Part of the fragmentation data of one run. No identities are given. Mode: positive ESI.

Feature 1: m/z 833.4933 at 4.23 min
485.307 : 8 / 368.041 : 5 /
244.148 : 4 / 243.144 : 32 /
225.133 : 21 / 207.121 : 14 /
175.076 : 27 / 165.106 : 4 /
144.050 : 8 / 143.047 : 100 /
137.108 : 11 / 115.049 : 24 /
111.017 : 37 / 101.030 : 6 /
99.015 : 17 / 85.034 : 6 /
75.011 : 9

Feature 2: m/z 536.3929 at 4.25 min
505.368 : 11 / 504.365 : 32 /
473.342 : 8 / 472.338 : 23 /
374.262 : 6 / 356.250 : 13 /
295.197 : 6 / 294.195 : 35 /
196.115 : 12 / 179.105 : 12 /
179.089 : 7 / 178.103 : 100 /
161.074 : 29 / 160.090 : 6 /
133.077 : 9 / 122.034 : 9

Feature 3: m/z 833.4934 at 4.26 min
485.307 : 7 / 467.297 : 4 /
244.149 : 4 / 243.144 : 31 /
225.132 : 21 / 207.121 : 15 /
175.076 : 27 / 165.106 : 5 /
144.050 : 8 / 143.047 : 100 /
141.067 : 4 / 137.108 : 12 /
115.048 : 24 / 111.016 : 38 /
101.031 : 7 / 99.015 : 17 /
85.033 : 6 / 75.011 : 8

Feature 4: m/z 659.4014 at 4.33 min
243.144 : 24 / 225.132 : 26 /
207.120 : 32 / 175.077 : 23 /
165.104 : 12 / 161.112 : 10 /
147.094 : 16 / 144.050 : 9 /
143.047 : 100 / 141.066 : 12 /
137.109 : 14 / 115.048 : 42 /
111.016 : 37 / 109.074 : 12 /
101.031 : 12 / 99.015 : 23 /
85.033 : 14 / 75.012 : 12

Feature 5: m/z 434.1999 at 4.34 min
434.200 : 5 / 400.219 : 11 /
399.225 : 8 / 398.221 : 33 /
383.211 : 5 / 382.208 : 32 /
381.213 : 25 / 380.210 : 100 /
345.235 : 5 / 344.233 : 21 /
153.038 : 11

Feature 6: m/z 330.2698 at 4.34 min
330.270 : 17 / 163.090 : 5 /
159.097 : 9 / 149.110 : 5 /
143.062 : 6 / 135.090 : 8 /
131.061 : 15 / 130.049 : 4 /
122.072 : 10 / 109.074 : 6 /
106.044 : 5 / 105.042 : 100 /
103.025 : 7 / 93.041 : 9 /
91.023 : 6 / 81.039 : 4

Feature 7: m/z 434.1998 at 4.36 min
434.200 : 5 / 400.219 : 10 /
399.225 : 7 / 398.221 : 33 /
383.211 : 5 / 382.208 : 33 /
381.214 : 24 / 380.210 : 100 /
345.235 : 4 / 344.232 : 17 /
166.047 : 4 / 153.038 : 11

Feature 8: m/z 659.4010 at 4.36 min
243.146 : 27 / 225.132 : 18 /
208.123 : 11 / 207.121 : 34 /
175.078 : 12 / 165.106 : 18 /
161.058 : 8 / 147.095 : 11 /
144.050 : 12 / 143.047 : 100 /
141.067 : 11 / 137.109 : 28 /
115.048 : 29 / 111.016 : 41 /
101.031 : 18 / 99.014 : 16 /
85.033 : 16 / 75.012 : 14

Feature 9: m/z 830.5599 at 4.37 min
485.308 : 6 / 450.329 : 6 /
337.240 : 14 / 243.144 : 28 /
225.133 : 21 / 224.149 : 23 /
207.120 : 16 / 175.076 : 25 /
165.106 : 6 / 144.050 : 6 /
143.047 : 100 / 137.108 : 12 /
115.048 : 29 / 111.017 : 37 /
101.031 : 7 / 99.015 : 18 /
85.034 : 7 / 75.011 : 9

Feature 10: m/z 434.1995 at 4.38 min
434.199 : 5 / 400.219 : 9 /
399.224 : 6 / 398.221 : 29 /
383.211 : 5 / 382.208 : 32 /
381.213 : 25 / 380.210 : 100 /
345.236 : 5 / 344.232 : 21 /
166.048 : 5 / 153.038 : 15

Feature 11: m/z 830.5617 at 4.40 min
676.506 : 8 / 564.418 : 8 /
563.415 : 15 / 451.330 : 9 /
450.330 : 31 / 338.243 : 14 /
337.240 : 70 / 243.144 : 13 /
225.151 : 14 / 224.149 : 100 /
207.120 : 9 / 196.116 : 9 /
175.077 : 16 / 143.046 : 54 /
115.049 : 18 / 111.016 : 24 /
99.014 : 11 / 75.011 : 10

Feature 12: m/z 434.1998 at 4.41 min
434.200 : 5 / 400.219 : 9 /
399.224 : 7 / 398.222 : 31 /
383.211 : 5 / 382.208 : 32 /
381.213 : 25 / 380.210 : 100 /
345.236 : 4 / 344.232 : 16 /
166.048 : 4 / 153.038 : 11

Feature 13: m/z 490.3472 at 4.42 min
490.348 : 100 / 487.105 : 3 /
456.308 : 4 / 447.282 : 5 /
445.310 : 5 / 444.310 : 12 /
438.291 : 4 / 372.259 : 5 /
304.252 : 7 / 278.161 : 15 /
262.128 : 7 / 250.126 : 26 /
244.120 : 7 / 232.112 : 10 /
209.061 : 4 / 201.036 : 6 /
174.106 : 4 / 133.078 : 6

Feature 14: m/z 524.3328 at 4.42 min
524.333 : 100 / 479.293 : 3 /
478.290 : 12 / 408.344 : 2 /
404.314 : 2 / 338.237 : 6 /
313.146 : 3 / 312.146 : 8 /
286.126 : 2 / 285.117 : 4 /
284.114 : 32 / 266.100 : 8 /
244.119 : 1 / 209.063 : 3 /
133.078 : 1 / 131.055 : 1 /
105.040 : 1 / 95.057 : 1

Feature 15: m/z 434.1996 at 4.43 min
434.199 : 5 / 400.219 : 10 /
399.225 : 7 / 398.221 : 29 /
383.211 : 5 / 382.208 : 32 /
381.213 : 24 / 380.210 : 100 /
344.232 : 18 / 166.047 : 5 /
153.038 : 13

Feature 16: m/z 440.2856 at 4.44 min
440.286 : 13 / 406.313 : 4 /
405.310 : 25 / 404.308 : 100 /
401.223 : 6 / 400.219 : 16 /
384.208 : 15 / 383.210 : 30 /
382.208 : 54 / 381.214 : 14 /
346.230 : 4 / 345.235 : 6 /
344.231 : 7 / 153.038 : 7

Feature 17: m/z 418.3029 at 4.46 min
418.303 : 5 / 400.291 : 7 /
388.273 : 5 / 387.279 : 5 /
386.275 : 20 / 382.325 : 7 /
365.317 : 9 / 364.313 : 32 /
351.301 : 25 / 350.297 : 100 /
120.076 : 16 / 88.045 : 5

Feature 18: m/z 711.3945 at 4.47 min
711.394 : 100 / 709.416 : 7 /
694.393 : 2 / 693.380 : 3 /
669.406 : 1 / 668.410 : 3 /
667.403 : 8 / 652.376 : 1 /
651.375 : 2 / 650.393 : 3 /
649.391 : 14 / 457.241 : 2 /
441.235 : 1 / 440.229 : 4 /
439.225 : 19 / 404.308 : 4 /
265.132 : 1 / 251.148 : 1

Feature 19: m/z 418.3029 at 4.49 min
418.302 : 4 / 400.292 : 7 /
388.273 : 6 / 386.275 : 19 /
382.324 : 7 / 365.316 : 8 /
364.314 : 33 / 351.301 : 23 /
350.297 : 100 / 120.075 : 15 /
88.045 : 4

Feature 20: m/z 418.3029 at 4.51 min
418.303 : 4 / 400.293 : 6 /
388.272 : 5 / 387.279 : 5 /
386.275 : 19 / 382.325 : 8 /
365.317 : 8 / 364.313 : 34 /
351.300 : 24 / 350.297 : 100 /
120.076 : 15 / 88.045 : 5

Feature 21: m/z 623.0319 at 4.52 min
623.032 : 100 / 558.015 : 29 /
541.006 : 9 / 540.004 : 89 /
477.985 : 36 / 475.991 : 19 /
457.980 : 5 / 455.982 : 15 /
415.967 : 11 / 413.971 : 12 /
395.962 : 4 / 393.964 : 19 /
353.947 : 5 / 351.951 : 7 /
331.944 : 11 / 289.932 : 5 /
287.935 : 4

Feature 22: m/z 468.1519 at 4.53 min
468.149 : 10 / 434.177 : 25 /
433.171 : 18 / 432.169 : 70 /
431.172 : 26 / 430.168 : 100 /
416.170 : 43 / 415.175 : 19 /
414.173 : 84 / 396.191 : 12 /
394.190 : 31 / 380.192 : 14 /
378.194 : 53 / 359.216 : 9 /
358.212 : 39 / 182.043 : 10 /
169.034 : 10 / 153.038 : 10

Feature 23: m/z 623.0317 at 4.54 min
623.032 : 100 / 558.015 : 29 /
541.006 : 11 / 540.004 : 91 /
478.985 : 4 / 477.986 : 35 /
475.990 : 21 / 457.979 : 6 /
455.983 : 18 / 415.966 : 13 /
413.972 : 12 / 393.964 : 20 /
373.957 : 4 / 353.948 : 4 /
351.951 : 7 / 331.944 : 10 /
289.931 : 5 / 269.924 : 5

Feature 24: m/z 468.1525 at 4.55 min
468.151 : 11 / 434.176 : 23 /
433.173 : 18 / 432.169 : 73 /
431.171 : 25 / 430.168 : 100 /
416.170 : 46 / 415.176 : 19 /
414.173 : 77 / 396.189 : 11 /
394.190 : 33 / 380.192 : 15 /
379.198 : 11 / 378.195 : 55 /
359.215 : 10 / 358.212 : 43 /
169.035 : 10 / 153.038 : 12

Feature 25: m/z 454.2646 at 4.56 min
422.232 : 8 / 420.236 : 17 /
419.157 : 8 / 418.284 : 11 /
418.151 : 25 / 417.155 : 6 /
416.152 : 34 / 384.260 : 13 /
382.169 : 14 / 381.175 : 6 /
380.174 : 33 / 374.258 : 10 /
373.264 : 10 / 372.260 : 30 /
337.283 : 23 / 336.281 : 100 /
169.035 : 7 / 120.076 : 6

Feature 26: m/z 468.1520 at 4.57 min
434.174 : 22 / 433.173 : 17 /
432.169 : 72 / 431.171 : 25 /
430.168 : 100 / 416.170 : 47 /
415.175 : 20 / 414.172 : 71 /
396.188 : 14 / 394.190 : 37 /
380.192 : 16 / 379.198 : 15 /
378.195 : 56 / 359.215 : 12 /
358.211 : 50 / 182.044 : 12 /
169.034 : 13 / 153.038 : 14

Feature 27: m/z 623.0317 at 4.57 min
623.031 : 100 / 558.015 : 25 /
541.006 : 9 / 540.004 : 82 /
478.984 : 4 / 477.986 : 31 /
475.990 : 17 / 457.978 : 5 /
455.982 : 16 / 415.966 : 10 /
413.970 : 12 / 395.959 : 4 /
393.964 : 17 / 351.952 : 7 /
331.944 : 8 / 289.931 : 5

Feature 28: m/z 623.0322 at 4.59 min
623.031 : 100 / 558.015 : 28 /
541.006 : 10 / 540.004 : 86 /
478.985 : 4 / 477.986 : 31 /
475.990 : 19 / 457.978 : 6 /
455.983 : 16 / 415.967 : 12 /
413.972 : 12 / 393.964 : 20 /
353.948 : 5 / 351.951 : 8 /
331.943 : 10 / 290.915 : 4 /
289.932 : 6 / 269.923 : 4

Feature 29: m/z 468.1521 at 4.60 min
468.151 : 12 / 434.174 : 22 /
433.172 : 19 / 432.169 : 77 /
431.171 : 27 / 430.168 : 100 /
416.170 : 44 / 415.175 : 18 /
414.172 : 71 / 396.189 : 14 /
394.190 : 35 / 380.192 : 14 /
379.198 : 13 / 378.194 : 47 /
359.215 : 11 / 358.212 : 42 /
182.043 : 10 / 169.035 : 10

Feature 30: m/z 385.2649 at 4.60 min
385.262 : 100 / 350.297 : 23 /
345.250 : 9 / 344.250 : 16 /
343.215 : 12 / 255.154 : 12 /
253.159 : 11 / 217.181 : 9 /
145.077 : 10 / 135.093 : 12 /
119.058 : 11 / 109.074 : 12 /
107.057 : 14 / 105.042 : 13 /
95.055 : 12 / 93.040 : 19 /
81.037 : 16 / 79.022 : 17

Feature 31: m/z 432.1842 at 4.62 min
432.184 : 7 / 399.206 : 5 /
398.203 : 31 / 397.209 : 25 /
396.206 : 100 / 362.227 : 4 /
361.231 : 18 / 360.228 : 78 /
182.043 : 10 / 169.035 : 9

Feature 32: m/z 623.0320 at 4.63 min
623.032 : 100 / 558.016 : 30 /
541.008 : 12 / 540.003 : 89 /
477.985 : 36 / 475.990 : 18 /
457.980 : 6 / 455.984 : 18 /
415.968 : 12 / 413.971 : 13 /
395.959 : 4 / 393.965 : 20 /
353.948 : 5 / 351.952 : 9 /
331.945 : 10 / 290.916 : 5 /
289.931 : 7 / 269.924 : 5

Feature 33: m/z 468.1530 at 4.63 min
434.178 : 27 / 433.176 : 14 /
432.173 : 59 / 431.171 : 16 /
430.168 : 75 / 416.170 : 56 /
415.175 : 25 / 414.173 : 100 /
408.218 : 13 / 406.220 : 22 /
396.194 : 12 / 394.189 : 32 /
380.193 : 17 / 379.197 : 15 /
378.194 : 68 / 370.243 : 18 /
358.211 : 31 / 153.038 : 14

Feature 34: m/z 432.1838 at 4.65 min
432.184 : 5 / 399.206 : 5 /
398.203 : 33 / 397.209 : 25 /
396.206 : 100 / 361.231 : 10 /
360.228 : 41 / 182.044 : 9 /
169.035 : 9

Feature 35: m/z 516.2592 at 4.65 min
482.280 : 5 / 480.281 : 17 /
445.307 : 10 / 444.304 : 45 /
400.274 : 19 / 399.279 : 16 /
398.276 : 65 / 363.301 : 24 /
362.297 : 100

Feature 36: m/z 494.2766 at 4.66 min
494.277 : 7 / 464.247 : 6 /
462.249 : 9 / 436.251 : 16 /
435.257 : 6 / 434.253 : 23 /
428.270 : 12 / 427.275 : 11 /
426.272 : 42 / 400.273 : 29 /
399.279 : 25 / 398.276 : 100 /
391.298 : 7 / 390.293 : 25 /
363.301 : 14 / 362.298 : 59 /
162.091 : 19 / 102.063 : 5

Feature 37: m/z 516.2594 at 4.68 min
482.279 : 7 / 481.285 : 6 /
480.281 : 25 / 445.307 : 5 /
444.303 : 21 / 401.277 : 5 /
400.274 : 30 / 399.279 : 26 /
398.276 : 100 / 363.301 : 12 /
362.298 : 52

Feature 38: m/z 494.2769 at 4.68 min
464.247 : 5 / 462.249 : 8 /
458.299 : 4 / 436.251 : 15 /
435.256 : 6 / 434.253 : 20 /
428.270 : 12 / 427.275 : 10 /
426.272 : 42 / 401.277 : 5 /
400.274 : 29 / 399.279 : 25 /
398.276 : 100 / 390.293 : 12 /
363.301 : 7 / 362.298 : 29 /
162.091 : 15 / 102.063 : 6

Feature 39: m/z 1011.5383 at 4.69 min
519.259 : 6 / 518.256 : 23 /
517.262 : 10 / 516.259 : 40 /
483.283 : 7 / 482.280 : 31 /
481.285 : 26 / 480.281 : 100 /
445.307 : 5 / 444.303 : 17 /
400.274 : 6 / 399.279 : 5 /
398.276 : 18

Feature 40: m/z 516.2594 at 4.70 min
482.280 : 7 / 481.284 : 6 /
480.281 : 24 / 444.303 : 9 /
401.276 : 5 / 400.273 : 29 /
399.279 : 25 / 398.276 : 100 /
363.301 : 5 / 362.297 : 22

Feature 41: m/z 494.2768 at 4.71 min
464.247 : 5 / 462.249 : 8 /
458.299 : 4 / 436.251 : 13 /
435.257 : 5 / 434.254 : 19 /
428.270 : 12 / 427.275 : 11 /
426.272 : 42 / 401.277 : 4 /
400.274 : 29 / 399.279 : 25 /
398.276 : 100 / 390.294 : 7 /
362.297 : 16 / 162.091 : 14 /
102.062 : 5

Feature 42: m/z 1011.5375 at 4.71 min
519.259 : 6 / 518.257 : 24 /
517.263 : 11 / 516.259 : 40 /
483.283 : 8 / 482.280 : 31 /
481.285 : 27 / 480.282 : 100 /
444.304 : 11 / 400.273 : 6 /
399.279 : 5 / 398.276 : 20

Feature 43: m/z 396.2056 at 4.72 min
396.205 : 100 / 362.300 : 9 /
361.233 : 9 / 360.227 : 41 /
235.190 : 6 / 217.178 : 6 /
182.044 : 25 / 170.041 : 5 /
169.034 : 20 / 147.094 : 5 /
137.036 : 15 / 133.076 : 8 /
126.012 : 13 / 121.075 : 5 /
119.059 : 5 / 107.057 : 5 /
95.055 : 6 / 81.039 : 4

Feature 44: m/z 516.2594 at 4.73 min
482.279 : 6 / 481.285 : 5 /
480.281 : 21 / 401.276 : 5 /
400.274 : 28 / 399.279 : 25 /
398.276 : 100 / 362.298 : 12

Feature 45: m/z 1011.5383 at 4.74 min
519.260 : 5 / 518.256 : 22 /
517.263 : 9 / 516.259 : 35 /
483.282 : 8 / 482.280 : 31 /
481.285 : 27 / 480.282 : 100 /
444.304 : 5 / 400.274 : 7 /
399.280 : 5 / 398.276 : 22

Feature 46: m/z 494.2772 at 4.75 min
464.247 : 4 / 462.250 : 7 /
436.251 : 12 / 435.258 : 4 /
434.254 : 16 / 428.270 : 11 /
427.275 : 11 / 426.272 : 40 /
401.277 : 5 / 400.274 : 29 /
399.279 : 25 / 398.276 : 100 /
362.298 : 10 / 162.091 : 13 /
102.063 : 5

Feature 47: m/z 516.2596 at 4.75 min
482.279 : 6 / 481.285 : 5 /
480.281 : 22 / 401.277 : 5 /
400.274 : 29 / 399.279 : 25 /
398.276 : 100 / 362.298 : 11

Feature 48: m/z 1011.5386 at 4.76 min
519.260 : 5 / 518.257 : 22 /
517.263 : 10 / 516.259 : 36 /
483.283 : 8 / 482.280 : 31 /
481.285 : 27 / 480.282 : 100 /
444.304 : 4 / 400.274 : 7 /
399.279 : 5 / 398.276 : 22

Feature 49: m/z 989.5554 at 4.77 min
498.272 : 7 / 497.278 : 13 /
496.274 : 37 / 495.281 : 16 /
494.278 : 55 / 480.280 : 11 /
464.247 : 24 / 463.252 : 10 /
462.249 : 36 / 458.298 : 12 /
438.250 : 9 / 437.254 : 13 /
436.251 : 58 / 435.258 : 26 /
434.254 : 100 / 400.277 : 7 /
398.277 : 27 / 162.091 : 13

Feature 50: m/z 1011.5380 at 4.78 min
519.260 : 5 / 518.257 : 21 /
517.263 : 9 / 516.259 : 34 /
483.282 : 8 / 482.280 : 32 /
481.285 : 27 / 480.282 : 100 /
400.274 : 7 / 399.280 : 6 /
398.276 : 24

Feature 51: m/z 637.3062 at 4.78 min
637.305 : 29 / 583.247 : 8 /
582.247 : 33 / 581.242 : 100 /
526.182 : 9 / 525.177 : 41 /
469.113 : 8 / 394.083 : 7 /
393.080 : 33 / 337.015 : 29 /
239.032 : 4 / 147.094 : 7

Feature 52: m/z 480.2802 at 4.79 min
480.282 : 4 / 412.257 : 7 /
401.277 : 7 / 400.273 : 34 /
399.280 : 25 / 398.276 : 100 /
398.204 : 7 / 396.204 : 9 /
362.299 : 11 / 360.228 : 5 /
148.074 : 10 / 116.045 : 4

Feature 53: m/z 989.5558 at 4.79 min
497.274 : 11 / 496.274 : 37 /
495.280 : 19 / 494.277 : 57 /
480.281 : 17 / 464.248 : 25 /
463.256 : 11 / 462.250 : 43 /
458.301 : 12 / 438.251 : 8 /
437.256 : 14 / 436.252 : 60 /
435.257 : 26 / 434.253 : 100 /
426.271 : 12 / 400.275 : 10 /
398.276 : 30 / 162.091 : 15

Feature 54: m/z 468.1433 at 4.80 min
468.143 : 8 / 466.146 : 8 /
434.163 : 12 / 433.168 : 17 /
432.166 : 63 / 431.171 : 26 /
430.168 : 100 / 397.191 : 6 /
396.188 : 26 / 395.194 : 20 /
394.190 : 80 / 358.212 : 5 /
182.044 : 10 / 169.035 : 11

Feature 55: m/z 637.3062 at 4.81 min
637.305 : 31 / 583.249 : 6 /
582.246 : 34 / 581.242 : 100 /
526.181 : 12 / 525.178 : 39 /
469.114 : 7 / 394.083 : 6 /
393.079 : 34 / 337.015 : 28 /
239.032 : 4 / 147.094 : 6

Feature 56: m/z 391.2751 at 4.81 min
391.276 : 100 / 389.298 : 2 /
251.033 : 3 / 227.005 : 1 /
186.117 : 1 / 170.089 : 1 /
169.082 : 2 / 149.071 : 1 /
149.001 : 25 / 147.091 : 2 /
127.049 : 1 / 105.042 : 2 /
81.037 : 2

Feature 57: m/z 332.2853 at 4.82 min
332.285 : 20 / 122.070 : 12 /
106.045 : 9 / 105.041 : 100 /
103.025 : 6

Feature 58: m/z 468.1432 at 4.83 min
468.143 : 8 / 466.146 : 8 /
434.164 : 12 / 433.169 : 16 /
432.166 : 63 / 431.172 : 26 /
430.168 : 100 / 397.191 : 7 /
396.188 : 29 / 395.194 : 21 /
394.190 : 83 / 358.212 : 5 /
182.044 : 11 / 169.035 : 12

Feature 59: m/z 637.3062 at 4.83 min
637.306 : 29 / 583.248 : 7 /
582.245 : 34 / 581.242 : 100 /
526.181 : 11 / 525.178 : 41 /
469.115 : 8 / 394.084 : 7 /
393.080 : 35 / 337.015 : 30 /
239.032 : 5 / 147.093 : 6

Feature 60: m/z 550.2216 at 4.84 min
516.242 : 17 / 515.246 : 8 /
514.243 : 29 / 478.266 : 14 /
436.234 : 4 / 435.239 : 10 /
434.235 : 57 / 433.242 : 26 /
432.238 : 100 / 398.258 : 11 /
397.264 : 9 / 396.260 : 38 /
177.068 : 6

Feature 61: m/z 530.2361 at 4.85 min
498.209 : 10 / 496.211 : 11 /
472.210 : 7 / 470.212 : 23 /
468.215 : 29 / 462.231 : 28 /
461.238 : 12 / 460.234 : 42 /
436.233 : 9 / 435.239 : 15 /
434.236 : 67 / 433.241 : 26 /
432.238 : 100 / 424.256 : 9 /
398.258 : 7 / 396.260 : 22 /
162.091 : 20 / 102.062 : 8

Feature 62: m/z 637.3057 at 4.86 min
637.305 : 27 / 583.248 : 6 /
582.245 : 34 / 581.241 : 100 /
526.181 : 12 / 525.178 : 41 /
469.114 : 8 / 394.083 : 6 /
393.080 : 36 / 337.015 : 31 /
239.032 : 5 / 147.094 : 8

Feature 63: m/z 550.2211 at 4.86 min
516.241 : 17 / 515.247 : 7 /
514.243 : 29 / 478.266 : 13 /
436.234 : 4 / 435.239 : 10 /
434.236 : 55 / 433.241 : 24 /
432.238 : 100 / 398.258 : 10 /
397.263 : 9 / 396.260 : 37

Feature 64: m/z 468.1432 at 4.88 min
468.142 : 7 / 466.145 : 8 /
434.163 : 12 / 433.169 : 16 /
432.165 : 65 / 431.171 : 25 /
430.168 : 100 / 397.190 : 7 /
396.188 : 30 / 395.193 : 22 /
394.190 : 87 / 358.212 : 5 /
182.044 : 11 / 169.035 : 12 /
126.012 : 5

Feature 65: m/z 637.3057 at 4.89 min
637.305 : 30 / 583.249 : 7 /
582.245 : 34 / 581.242 : 100 /
526.182 : 12 / 525.178 : 41 /
469.114 : 9 / 394.084 : 6 /
393.080 : 36 / 337.015 : 32 /
239.031 : 5 / 147.094 : 8

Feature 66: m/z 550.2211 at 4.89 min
516.241 : 16 / 515.247 : 7 /
514.243 : 27 / 478.265 : 14 /
436.235 : 4 / 435.239 : 10 /
434.236 : 55 / 433.242 : 25 /
432.238 : 100 / 398.258 : 10 /
397.264 : 9 / 396.260 : 37

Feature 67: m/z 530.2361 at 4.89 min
498.209 : 9 / 496.211 : 9 /
472.211 : 8 / 470.213 : 23 /
468.216 : 24 / 462.231 : 25 /
461.238 : 12 / 460.234 : 43 /
436.233 : 9 / 435.239 : 14 /
434.236 : 62 / 433.242 : 25 /
432.238 : 100 / 424.256 : 10 /
398.259 : 8 / 396.260 : 25 /
162.091 : 22 / 102.063 : 8

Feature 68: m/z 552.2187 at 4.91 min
517.245 : 5 / 516.241 : 18 /
515.246 : 7 / 514.243 : 29 /
480.263 : 5 / 479.269 : 4 /
478.265 : 15 / 436.233 : 10 /
435.239 : 15 / 434.235 : 64 /
433.241 : 26 / 432.238 : 100 /
398.258 : 12 / 397.263 : 11 /
396.260 : 40

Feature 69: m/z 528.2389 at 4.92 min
528.238 : 6 / 498.209 : 10 /
496.212 : 10 / 470.213 : 25 /
469.219 : 7 / 468.215 : 26 /
462.232 : 24 / 461.237 : 10 /
460.233 : 42 / 435.239 : 10 /
434.236 : 53 / 433.241 : 24 /
432.238 : 100 / 424.256 : 9 /
397.263 : 6 / 396.260 : 23 /
162.091 : 20 / 102.063 : 6

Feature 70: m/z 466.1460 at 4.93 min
466.146 : 7 / 434.163 : 5 /
433.168 : 8 / 432.165 : 61 /
431.171 : 24 / 430.168 : 100 /
397.190 : 4 / 396.188 : 25 /
395.194 : 20 / 394.190 : 85 /
358.212 : 5 / 182.044 : 10 /
169.035 : 12 / 126.012 : 4

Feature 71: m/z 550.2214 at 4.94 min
516.241 : 16 / 515.246 : 7 /
514.243 : 27 / 478.265 : 13 /
436.234 : 4 / 435.239 : 10 /
434.236 : 54 / 433.241 : 25 /
432.238 : 100 / 398.258 : 10 /
397.263 : 10 / 396.260 : 38

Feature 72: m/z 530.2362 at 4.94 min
498.208 : 9 / 496.211 : 9 /
472.209 : 7 / 470.213 : 19 /
468.216 : 22 / 462.231 : 27 /
461.237 : 10 / 460.233 : 42 /
436.234 : 9 / 435.239 : 14 /
434.235 : 63 / 433.241 : 24 /
432.238 : 100 / 424.255 : 9 /
398.258 : 9 / 396.260 : 24 /
162.091 : 23 / 102.063 : 8

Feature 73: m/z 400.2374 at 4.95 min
400.238 : 21 / 385.226 : 5 /
384.223 : 32 / 383.229 : 23 /
382.225 : 97 / 364.259 : 18 /
347.252 : 22 / 346.248 : 100 /
340.178 : 4 / 304.198 : 9 /
166.047 : 8 / 154.043 : 4 /
153.038 : 29 / 152.030 : 10

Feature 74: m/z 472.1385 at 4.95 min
470.140 : 11 / 436.160 : 4 /
435.164 : 18 / 434.163 : 77 /
433.169 : 67 / 432.165 : 100 /
431.171 : 24 / 398.187 : 11 /
397.190 : 32 / 396.188 : 69 /
395.193 : 35 / 394.188 : 28 /
182.044 : 8 / 170.039 : 5 /
169.034 : 14 / 168.027 : 4 /
126.013 : 5

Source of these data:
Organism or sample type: Moorena bouillonii
Acquired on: impact HD
Setting: Saipan
Shrimp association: shrimp
Extract: dichloromethane-methanol (2:1)
Material: cyanobacterial biomass
Latitude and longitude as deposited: 15.16 N, 145.70 E
Project: Moorena bouillonii extracts
Tags: Cyanobacterium, Moorena bouillonii
